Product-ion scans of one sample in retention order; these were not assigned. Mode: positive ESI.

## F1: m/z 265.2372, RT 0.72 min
- main peaks [20-100%]: 136.0592,152.0556
- other peaks [0-20%]: 84.0781,110.0316,119.0330,130.0833,134.0446,135.0242,137.0371,153.0354

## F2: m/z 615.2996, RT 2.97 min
- main peaks [20-100%]: 116.0677,155.0792,286.1367,383.1902,410.1798,440.2090,615.2957
- other peaks [0-20%]: 101.0665,117.0741,129.0967,171.0724,268.1288,287.1438,325.1466,384.1959,408.9396,458.7274,473.2312,473.7530,495.6963,557.7618,580.2509

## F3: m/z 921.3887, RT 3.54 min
- main peaks [20-100%]: 125.0321,126.0724,323.1485,430.1901,450.1750,491.3254,497.5004,503.1208,551.3231,564.2669,572.3041,627.1949,688.7977,695.3820,701.7921,771.8898,777.7608,783.0309,791.0617,813.0175,828.8286,918.7947

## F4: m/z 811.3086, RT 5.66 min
- main peaks [20-100%]: 184.0735,425.1346,426.1399
- other peaks [0-20%]: 97.9868,124.9940,132.9811,162.0548,224.0169,269.0314,281.1709,301.9170,336.0275,372.1740,409.1619,413.2681,427.1334,473.0739,494.4224,501.2663,526.2266,552.1482,676.9987

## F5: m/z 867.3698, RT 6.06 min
- main peaks [20-100%]: 453.1637,454.1671
- other peaks [0-20%]: 104.0988,167.0629,184.0739,246.1072,253.0191,277.2806,328.2883,388.7173,437.1903,437.2719,438.2095,452.0098,453.2490,455.1656,457.6654,542.7333,559.7028,605.5224,605.5579,828.0471

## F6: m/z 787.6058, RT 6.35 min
- main peaks [20-100%]: 184.0700
- other peaks [0-20%]: 47.9152,93.0715,121.1004,124.9973,185.0769,187.9977,197.2173,214.8854,282.8670,314.8822,362.2812,383.0638,427.0820,443.9410,513.1755,523.3351,569.3299,572.2698,605.5552,677.0043,787.5990

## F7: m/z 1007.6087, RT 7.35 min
- main peaks [20-100%]: 526.2874,527.2894
- other peaks [0-20%]: 106.0430,172.0331,184.0707,341.3018,342.3100,447.1930,449.7315,454.8554,465.2527,482.3224,504.2997,524.3741,525.3760,526.1083,526.3826,527.3914,528.2915,665.3599,668.2808,952.6135

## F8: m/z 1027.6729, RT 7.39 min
- main peaks [20-100%]: 546.3513,547.3553
- other peaks [0-20%]: 104.1045,168.0412,202.0428,258.8172,406.3593,487.2821,488.2887,504.3069,524.3777,525.3685,546.2881,547.0271,548.3095,548.3575,549.2938,549.4382,600.3207,636.2275,725.5608,766.5627

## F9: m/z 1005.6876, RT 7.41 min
- main peaks [20-100%]: 524.3700,525.3721
- other peaks [0-20%]: 104.1032,105.1075,173.0801,184.0707,204.0838,261.7129,416.1873,465.3317,487.2656,517.1638,520.9772,524.4384,526.2925,526.3828,527.3753,528.3812,546.3553,619.3026,725.5385,779.4896

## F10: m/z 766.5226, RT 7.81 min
- main peaks [20-100%]: 184.0719,467.3720,607.4905
- other peaks [0-20%]: 119.0891,153.1292,185.0709,211.1687,216.0615,237.1775,274.7120,289.0153,313.2828,351.2512,507.4017,508.4227,518.5008,589.3730,589.4731,590.4828,608.4891,666.4836,763.5892

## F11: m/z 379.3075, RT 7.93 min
- main peaks [20-100%]: 379.3099
- other peaks [0-20%]: 98.9829,160.8925,181.1029,182.0798,183.0853,184.0765,195.0912,196.0963,197.1107,209.1048,210.1121,211.0150,221.1662,234.0035,237.9704,269.2950,321.2202,332.3056,347.2997,358.8603,360.3267

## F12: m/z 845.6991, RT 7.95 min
- main peaks [20-100%]: 184.0699,659.5926
- other peaks [0-20%]: 104.1028,167.0859,180.1091,204.0874,240.1619,248.2292,252.2670,272.1800,332.0194,386.9046,451.2618,462.2270,611.2294,613.5366,661.6116,662.6183,662.6564,677.0851,772.5104,790.5158

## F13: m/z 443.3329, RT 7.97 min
- main peaks [20-100%]: 443.3320
- other peaks [0-20%]: 119.0759,121.0581,123.0523,131.0759,159.0195,167.0758,168.0743,182.1479,206.9003,213.0850,221.0955,230.1094,270.2781,272.3213,296.2921,301.1366,318.1389,340.2382,344.1140,363.2878,384.1572

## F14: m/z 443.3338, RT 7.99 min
- main peaks [20-100%]: 443.3308
- other peaks [0-20%]: 85.0971,104.9792,109.0986,111.1137,147.1133,151.0087,159.1201,184.0663,187.0776,223.0126,237.1163,261.1217,270.9948,321.2390,328.3360,329.1037,337.2679,339.2219,384.3099,424.3309,425.3379

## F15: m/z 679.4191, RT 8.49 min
- main peaks [20-100%]: 679.4172
- other peaks [0-20%]: 148.9222,152.0068,184.0731,254.0482,264.2660,353.2717,357.0631,382.1923,473.3029,495.2646,496.2804,506.2589,536.4882,537.4832,551.3291,552.3328,602.6990,607.3838,607.6039,608.3868,663.4413

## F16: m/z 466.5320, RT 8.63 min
- main peaks [20-100%]: 466.5308
- other peaks [0-20%]: 136.9395,140.0675,166.1550,168.0308,169.1614,184.0677,193.0824,232.0742,264.2631,269.1328,269.3023,270.2689,289.9014,325.2670,365.2919,382.1384,393.0771,394.2643,408.8997,457.9899,464.4235

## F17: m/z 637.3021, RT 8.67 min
- main peaks [20-100%]: 147.1105,184.0688,283.1006,393.0834,525.1782,526.1829,581.2421,582.2476,637.3035
- other peaks [0-20%]: 134.9990,161.1297,175.9977,239.0400,290.1276,337.0214,338.0306,380.2125,394.0862,469.1137,496.4306,527.1898,583.3642

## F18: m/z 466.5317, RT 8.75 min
- main peaks [20-100%]: 184.0732,270.3141,466.5338
- other peaks [0-20%]: 85.0970,116.0668,140.0225,140.0672,185.0517,185.1626,186.1241,189.9349,202.1017,214.1136,214.2561,242.2820,264.2627,271.9639,354.0343,361.8533,373.3021,381.0504,420.4765

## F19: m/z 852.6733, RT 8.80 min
- main peaks [20-100%]: 184.0709,397.3526,577.5074,792.5701,793.5884,794.5980,850.6425
- other peaks [0-20%]: 89.8829,118.0629,126.0542,149.1382,164.0123,226.1762,267.1792,283.0248,304.9746,576.4982,631.5820,667.5017,783.5650,795.6071,810.6307

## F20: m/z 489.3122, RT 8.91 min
- main peaks [20-100%]: 489.3137
- other peaks [0-20%]: 106.0739,107.0096,120.0763,137.0630,169.0892,194.9968,201.0530,202.0515,222.0906,284.2735,303.1314,313.2622,327.3107,334.3105,361.1552,366.2238,369.3271,377.3354,447.4586,471.3040,475.4821

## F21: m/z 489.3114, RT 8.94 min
- main peaks [20-100%]: 489.3098
- other peaks [0-20%]: 101.0610,141.0646,158.0714,165.1649,175.0107,195.0044,210.1879,211.1834,224.0888,259.1661,301.2134,360.1923,363.1601,369.1818,369.3430,370.3358,383.2471,424.3304,425.3056,448.3083,486.4989

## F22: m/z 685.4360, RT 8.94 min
- main peaks [20-100%]: 184.0707,685.4355
- other peaks [0-20%]: 123.0064,126.0634,166.0808,178.1144,183.9891,184.1609,196.1247,198.1064,199.0168,215.1102,283.9349,343.0869,393.0381,490.3430,547.5345,553.3295,640.5174,664.4638,665.4705,681.4971

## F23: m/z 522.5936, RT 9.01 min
- main peaks [20-100%]: 522.5964
- other peaks [0-20%]: 77.0027,124.0844,135.1193,151.1160,158.0360,167.0477,184.8869,265.2688,270.3077,281.2776,285.1885,288.2280,296.3026,339.2931,344.8707,377.3074,389.3100,401.7076,412.1981,440.2289,446.2220

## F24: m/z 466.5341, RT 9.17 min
- main peaks [20-100%]: 466.5328
- other peaks [0-20%]: 123.1075,130.0629,155.0810,166.0907,184.0724,185.0355,188.0247,191.0791,192.1275,197.9464,199.0443,201.0744,230.9789,242.2794,288.1169,319.2570,336.2278,340.3557,369.3451,427.3093,439.1992

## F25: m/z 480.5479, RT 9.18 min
- main peaks [20-100%]: 480.5469
- other peaks [0-20%]: 89.0555,98.9831,122.0269,126.0876,144.0740,156.1747,165.0061,176.1060,184.0714,228.2708,254.2815,267.0849,282.3160,371.2502,382.3633,385.2764,444.3468,460.4685,461.3776,464.5029,478.3199

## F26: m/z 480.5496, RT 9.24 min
- main peaks [20-100%]: 480.5505
- other peaks [0-20%]: 95.0826,118.0803,150.0477,156.0134,167.0145,176.9805,184.1121,185.1304,191.0492,240.2674,242.2851,264.2566,279.9658,299.3047,343.1087,382.3755,419.3447,439.3206,460.3839,464.5220,466.3490

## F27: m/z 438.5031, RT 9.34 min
- main peaks [20-100%]: 184.0708,438.5017
- other peaks [0-20%]: 101.0681,124.1111,126.9016,130.0653,149.0243,149.1262,184.8898,186.2194,187.9732,191.1756,214.2536,262.2536,291.9290,303.1171,326.2964,370.3587,377.2577,417.1453,435.3629,436.3743

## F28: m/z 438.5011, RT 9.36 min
- main peaks [20-100%]: 438.5038
- other peaks [0-20%]: 86.0902,128.0440,131.0829,197.1725,214.2185,235.1092,257.1087,294.2395,312.1577,313.1630,320.1031,326.2879,327.2991,353.1972,357.0107,380.1432,382.4024,395.3976,405.2775,406.7115,435.3847

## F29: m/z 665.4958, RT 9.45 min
- main peaks [20-100%]: 495.2682,523.4669,551.3279,665.5007
- other peaks [0-20%]: 99.0862,203.1096,252.2648,258.1333,265.2649,295.1614,311.2907,339.1985,353.2304,354.2371,409.2503,410.2558,480.5407,496.2879,521.5199,546.4464,607.3957,608.4090

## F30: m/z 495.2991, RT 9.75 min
- main peaks [20-100%]: 495.2970
- other peaks [0-20%]: 101.0688,105.0647,124.0358,148.1228,156.8239,184.0751,242.2767,270.2784,271.3122,283.2582,288.6907,344.1771,362.1990,397.1626,419.2614,432.3159,453.3683,465.5162,476.3788,478.5041,493.5432

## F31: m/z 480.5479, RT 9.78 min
- main peaks [20-100%]: 480.5488
- other peaks [0-20%]: 86.0865,98.9812,105.0626,111.1136,149.0581,177.9814,184.0769,184.9869,189.0102,194.0502,209.1455,228.2678,240.1871,284.0550,292.9553,353.1934,363.1404,425.2842,435.3169,449.1875,464.5173

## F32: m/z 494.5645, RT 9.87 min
- main peaks [20-100%]: 494.5656
- other peaks [0-20%]: 115.9623,124.0825,137.0630,139.1492,184.0773,184.8846,208.2097,223.0603,238.1769,242.2788,254.2897,256.2621,270.3163,290.1895,306.2160,309.1101,329.1473,334.3104,334.8085,383.2589,387.1605

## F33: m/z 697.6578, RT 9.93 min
- main peaks [20-100%]: 184.0708,360.3234,361.3247
- other peaks [0-20%]: 86.0977,95.0826,119.0979,134.0816,153.9027,305.6699,362.3316,367.3352,421.3258,434.3434,589.3878,599.4981,663.4647,668.3945,694.6358,695.3760,695.4926,695.6276,697.6522

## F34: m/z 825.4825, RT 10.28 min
- main peaks [20-100%]: 184.0707,305.9794,306.9767
- other peaks [0-20%]: 104.1053,166.0860,184.0449,189.0352,205.1547,288.9852,307.9830,318.7715,479.3783,531.3246,689.6535,748.3995,756.5574,763.4734,769.5743,822.5963,823.5699,823.6233,825.4895

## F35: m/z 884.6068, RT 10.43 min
- main peaks [20-100%]: 884.6085
- other peaks [0-20%]: 124.0860,177.1151,184.0701,227.8084,227.9825,305.9824,335.3316,397.8281,488.3365,504.3506,524.1898,575.4882,605.5279,606.5997,743.5760,755.4675,825.5671,827.6360,881.5035,881.7493,882.4738

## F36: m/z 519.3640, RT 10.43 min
- main peaks [20-100%]: 253.0486,271.1450,407.2358,519.3627
- other peaks [0-20%]: 90.9736,120.0794,152.0043,153.0527,160.0943,162.0522,202.0057,267.0492,267.2636,270.3152,295.1012,315.1994,354.1727,381.3556,397.4476,463.2839,504.5069,517.3680

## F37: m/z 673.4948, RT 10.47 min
- main peaks [20-100%]: 673.4982
- other peaks [0-20%]: 87.0426,144.0713,146.9899,149.1282,178.0845,219.0898,239.2385,264.2332,385.2250,391.1430,422.3571,448.2390,457.3079,493.3830,515.3535,519.3574,521.4979,534.3691,583.3923,585.5323,671.4941

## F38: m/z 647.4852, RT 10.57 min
- main peaks [20-100%]: 337.2411,645.4697,647.4816
- other peaks [0-20%]: 101.0669,149.1360,166.0627,176.0614,184.0706,200.1118,227.1252,233.0200,233.1991,316.3232,333.2169,335.2151,364.1719,389.2242,391.2505,393.2556,507.3604,547.4037,565.3196

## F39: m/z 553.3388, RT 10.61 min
- main peaks [20-100%]: 254.2799,264.2663,441.2120,497.2758,550.6302,551.6281
- other peaks [0-20%]: 104.0037,130.0335,177.0650,226.2211,239.1284,240.2641,264.3081,308.1003,421.2477,435.2506,490.3245,497.3884,498.2833,517.0779,518.4983,551.3497

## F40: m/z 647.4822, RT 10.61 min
- main peaks [20-100%]: 645.4661,647.4827
- other peaks [0-20%]: 147.1156,155.0737,177.1100,255.2410,277.2149,289.1806,319.2607,335.2210,349.2259,391.2407,419.2345,462.4693,507.3555,510.4094,533.3187,535.3175,585.3593,628.4537,629.5056,645.5323

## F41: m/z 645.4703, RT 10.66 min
- main peaks [20-100%]: 333.2035,335.2224,389.2297,645.4673
- other peaks [0-20%]: 85.0954,105.0710,113.0670,126.0634,131.0809,137.1002,139.0695,152.9597,155.1062,162.0476,177.1130,253.0707,293.2234,303.9556,308.2370,313.2692,333.2535,643.5286

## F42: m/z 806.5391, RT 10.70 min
- main peaks [20-100%]: 184.0709,738.5512,739.5536,749.5060
- other peaks [0-20%]: 101.0771,125.1012,163.0566,233.0237,250.8748,258.1882,617.5142,621.4885,621.5677,623.4946,625.5072,627.5303,665.0953,740.5699,750.5189,803.6010,803.6509,803.7153

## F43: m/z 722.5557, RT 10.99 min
- main peaks [20-100%]: 184.0726,542.4888,605.5472,666.4853,719.5424,722.5547
- other peaks [0-20%]: 86.0941,120.9645,146.9786,146.9978,181.1626,264.2732,290.1388,312.0425,392.2386,452.9758,459.2762,524.4691,542.5381,543.4891,667.4932,685.4692

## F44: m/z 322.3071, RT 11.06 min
- main peaks [20-100%]: 322.3073
- other peaks [0-20%]: 90.1279,97.0512,106.9433,110.0557,111.0580,124.0711,138.1304,169.0730,201.8952,214.1046,236.0972,236.2012,239.1064,250.2062,251.1032,278.1484,280.1498,281.1570,293.1419,303.1369,319.1037

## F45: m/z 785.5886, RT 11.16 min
- main peaks [20-100%]: 184.0718
- other peaks [0-20%]: 104.1011,124.9986,146.9783,167.0273,184.1175,185.0723,200.1314,264.2678,267.0008,319.2254,460.3746,588.5817,594.5626,663.6279,666.4843,724.5024,725.5638,781.5624,782.5450,783.6944,785.5800

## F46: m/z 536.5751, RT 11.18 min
- main peaks [20-100%]: 282.2757,536.5757
- other peaks [0-20%]: 71.9981,83.0827,85.0998,87.9745,128.9476,203.1064,254.2813,271.3199,281.2929,283.2833,284.2855,284.3250,285.2966,299.3042,300.3020,301.1403,354.3637,363.7880,378.1923,413.2967

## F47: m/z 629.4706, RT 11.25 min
- main peaks [20-100%]: 629.4703
- other peaks [0-20%]: 116.0814,124.0817,147.9286,153.0939,153.1185,167.0650,217.1868,247.9969,254.0503,264.2649,309.2409,321.9110,339.2843,422.8343,461.0342,575.0521,597.3062,614.5795,614.9442,626.5087,627.6417

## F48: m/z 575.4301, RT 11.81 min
- main peaks [20-100%]: 463.3019,536.5768,537.5812,575.4332
- other peaks [0-20%]: 95.0869,147.0128,149.1318,173.9846,176.0623,184.8853,200.0622,236.9950,264.9208,351.1798,464.3059,486.3884,492.5396,494.2396,535.4218,572.6104,573.4168,573.9050

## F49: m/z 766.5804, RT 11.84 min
- main peaks [20-100%]: 766.5817
- other peaks [0-20%]: 82.9544,95.0829,120.9659,166.0837,174.1574,176.0672,184.0686,228.1877,231.1249,306.1157,334.9619,369.1290,446.0475,533.1003,546.1085,561.5322,627.5377,632.4968,653.0160,722.5352,726.5323

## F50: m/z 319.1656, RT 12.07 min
- main peaks [20-100%]: 213.1134,319.1629
- other peaks [0-20%]: 45.0129,104.0506,105.0486,173.1328,187.1377,189.1227,192.0509,193.1241,196.0831,212.1089,214.0881,215.1248,233.2055,237.1129,238.1156,248.1144,261.1092,278.1380,280.1292,296.0981

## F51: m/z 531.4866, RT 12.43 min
- main peaks [20-100%]: 90.9772,531.4864
- other peaks [0-20%]: 104.0001,132.8327,135.0021,145.9323,176.9864,190.0236,225.1261,233.0238,235.1864,238.8990,252.8752,282.2933,287.1268,310.9344,331.1347,461.9864,489.4159,526.9633,528.6486,529.4853

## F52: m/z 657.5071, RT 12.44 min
- main peaks [20-100%]: 226.9432,655.5548,657.5105
- other peaks [0-20%]: 101.0612,123.0949,124.0938,147.1139,216.9226,233.0207,314.8798,315.0562,317.2137,319.2194,341.3078,375.2422,429.1112,438.1228,587.4617,613.4825,616.5625,654.7189,655.4515

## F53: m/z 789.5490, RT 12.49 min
- main peaks [20-100%]: 184.0710,787.6056,789.5444
- other peaks [0-20%]: 106.8840,133.0820,185.0772,207.0922,209.0996,235.0910,279.0813,297.0941,311.1155,312.0384,354.1713,429.2909,489.3524,494.2414,507.9156,665.9702,666.4922,786.5957,787.4824

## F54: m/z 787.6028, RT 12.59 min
- main peaks [20-100%]: 153.0974,184.0710,787.6086
- other peaks [0-20%]: 141.0882,146.9785,157.1430,176.0590,180.0912,185.0753,195.0961,219.2085,233.0173,279.0853,295.8963,297.1069,311.2949,330.2375,337.3633,444.1259,616.5170,747.4752,784.5858

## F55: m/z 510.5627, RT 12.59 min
- main peaks [20-100%]: 254.2783,255.2797,508.5793,510.5614
- other peaks [0-20%]: 107.0836,135.0041,159.1479,176.0612,190.0149,193.0605,211.0621,226.2186,243.0211,251.2618,266.1541,282.2827,283.3190,287.1733,287.3112,372.2323,492.5422,493.5450

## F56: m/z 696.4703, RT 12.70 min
- main peaks [20-100%]: 560.4974,561.5015
- other peaks [0-20%]: 136.0815,158.0151,158.9618,167.1418,226.9439,232.1422,293.3008,385.2860,386.3520,396.2970,426.1266,490.4844,493.1825,518.5358,541.6710,562.5013,578.5160,653.6293,693.6734,694.6241

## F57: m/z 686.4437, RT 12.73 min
- main peaks [20-100%]: 560.5007,561.4988
- other peaks [0-20%]: 98.0869,134.0833,163.1469,222.0449,224.0608,237.1460,237.2194,336.3545,362.2345,394.2943,400.2574,494.5579,547.4512,548.3972,550.8580,558.9592,562.4995,569.6883,573.5475,622.9868

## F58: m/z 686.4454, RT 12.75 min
- main peaks [20-100%]: 560.4997,561.5065
- other peaks [0-20%]: 148.0783,149.1069,150.0064,158.1138,158.8470,175.1474,201.1255,291.2095,337.1732,375.2951,445.1736,446.1892,451.3863,475.5293,508.5524,559.5352,561.5637,562.5007,565.2915,596.4210

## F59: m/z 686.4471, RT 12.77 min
- main peaks [20-100%]: 560.5013,561.5027
- other peaks [0-20%]: 148.0821,151.0725,184.0667,233.0357,336.3639,350.3721,377.3164,404.1990,405.2228,486.2671,506.5424,520.5071,523.4594,534.2296,558.8029,560.7030,562.5079,587.4647,589.9970,684.5986

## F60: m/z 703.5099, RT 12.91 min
- main peaks [20-100%]: 184.0703,591.3756,703.5093
- other peaks [0-20%]: 114.0982,136.9110,158.9640,162.9945,166.1030,174.0485,176.0606,243.2119,259.9686,299.2965,331.2443,356.8855,467.3091,569.1284,592.3871,639.4982,639.5333,646.4947,701.6357

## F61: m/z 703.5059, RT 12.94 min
- main peaks [20-100%]: 86.0935,184.0691,591.3792,703.5067
- other peaks [0-20%]: 104.0316,133.0814,178.0921,185.0766,205.1033,209.0756,224.9392,253.0805,355.0998,367.9734,370.7816,433.9432,501.9052,552.6270,592.3762,632.5540,701.5794,701.6215

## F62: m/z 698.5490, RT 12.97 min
- main peaks [20-100%]: 181.0472,209.0723,253.0684,560.4971,561.4942,562.5233
- other peaks [0-20%]: 113.1317,121.0970,132.9827,169.0337,174.1453,182.0489,207.0610,236.0600,260.1156,310.1313,312.3071,320.2829,331.1822,368.7782,577.5047,633.5021

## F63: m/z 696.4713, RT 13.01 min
- main peaks [20-100%]: 163.0719,181.0458,226.9501,253.0667,560.4937,561.4958,694.6263
- other peaks [0-20%]: 176.0602,181.0728,209.0752,210.0450,235.0636,238.1566,254.0784,271.0786,309.1289,315.1942,545.4807,549.8537,562.4957,578.5365,629.0829

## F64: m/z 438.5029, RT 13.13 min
- main peaks [20-100%]: 438.5030
- other peaks [0-20%]: 85.0972,99.1119,106.9479,135.0594,136.1150,147.0109,147.0338,175.9534,176.0629,186.2195,195.9660,200.8550,211.0536,294.1514,297.2724,315.1648,336.9725,339.0924,408.7915,422.2894,435.4131

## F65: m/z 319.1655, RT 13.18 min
- main peaks [20-100%]: 213.1077,237.1142,319.1647
- other peaks [0-20%]: 91.0572,96.0543,102.0305,104.0403,107.0527,140.0463,170.0728,171.0905,173.0829,174.0965,175.0868,189.0978,201.1057,237.0827,238.1086,246.0985,261.1185,262.0960,262.1249

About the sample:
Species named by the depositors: Homo sapiens
Mass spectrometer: maXis
Preparation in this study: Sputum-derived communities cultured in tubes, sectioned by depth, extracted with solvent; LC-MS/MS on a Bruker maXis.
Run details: treatment: untreated; material: sputum culture section
Project: 3D WinCF Tubes
Tags: cystic fibrosis
